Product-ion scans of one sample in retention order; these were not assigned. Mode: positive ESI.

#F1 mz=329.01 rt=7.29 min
98.9844:13 174.9923:31 176.9893:16 204.1468:9 251.0003:55 252.0035:8 252.9973:100 273.8185:11

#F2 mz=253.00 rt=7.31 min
79.9266:4 98.9843:100 108.0346:4 119.0221:5 153.1854:4 166.0754:4 166.8869:4 169.1721:4 173.0765:4 174.9923:73 175.9956:5 176.9893:71 194.0484:4 202.0676:4 203.8085:5 203.9611:4 204.0656:9 204.1502:37 204.2351:5 216.0490:4 221.7766:4 246.9730:4

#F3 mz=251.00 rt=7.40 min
98.9844:73 104.1213:2 116.9949:3 130.9384:2 168.0033:2 174.9923:100 181.8980:2 204.0664:4 204.1506:19 204.2342:3 230.2335:2 246.9890:2

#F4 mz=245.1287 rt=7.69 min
70.0652:3 120.0808:69 131.0491:4 200.1066:4 204.1470:11 204.2311:2 217.1333:100 218.1364:6

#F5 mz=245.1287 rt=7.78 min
70.0651:4 120.0808:71 131.0490:2 200.1068:5 204.0639:2 204.1479:11 204.2323:3 217.1333:100 218.1365:8

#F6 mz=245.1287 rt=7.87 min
70.0652:4 120.0807:74 121.0841:3 131.0489:2 200.1067:4 204.0678:2 204.1421:2 204.1519:17 204.2362:4 217.1332:100 218.1366:7

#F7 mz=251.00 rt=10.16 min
61.9422:2 94.9977:2 98.9843:76 110.9489:3 118.0266:2 126.1327:2 143.8773:2 159.8649:2 174.9922:100 194.1266:3 203.1829:2 204.0689:5 204.1532:22 204.2376:3 210.7699:2

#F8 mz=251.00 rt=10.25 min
67.0632:2 90.0425:2 98.9845:80 111.0805:3 118.1552:2 146.9863:2 156.0197:3 161.8972:2 166.1555:3 169.1131:3 174.9924:100 189.0425:2 195.1264:3 204.0688:5 204.1536:24 204.2383:5 244.7379:3

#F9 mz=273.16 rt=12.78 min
144.0807:100 145.0841:2 186.0913:16 204.1533:5 213.1387:3 215.0467:4 231.1489:96 232.1528:3 255.1490:12

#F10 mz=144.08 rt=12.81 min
53.0773:6 65.0966:7 74.1045:7 83.9236:7 85.8950:10 88.8727:7 89.8974:7 91.8910:7 112.1425:8 117.0700:12 123.8560:7 124.0543:7 128.8359:7 144.0808:100

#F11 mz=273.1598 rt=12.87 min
144.0805:98 186.0912:18 204.1538:2 213.1385:4 215.0468:2 231.1486:100 255.1489:13

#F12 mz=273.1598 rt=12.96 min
144.0805:100 186.0912:18 204.1505:2 213.1382:3 215.0468:2 231.1486:99 255.1488:14

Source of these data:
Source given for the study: Bacteria
MS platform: LTQ Orbitrap
Sample: strain: isolate KP056; method: LTQ Orbitrap positive mode; medium: ISP-2 broth with sea salt; material: fermentation extract (cells and resin, ethyl acetate)
Title: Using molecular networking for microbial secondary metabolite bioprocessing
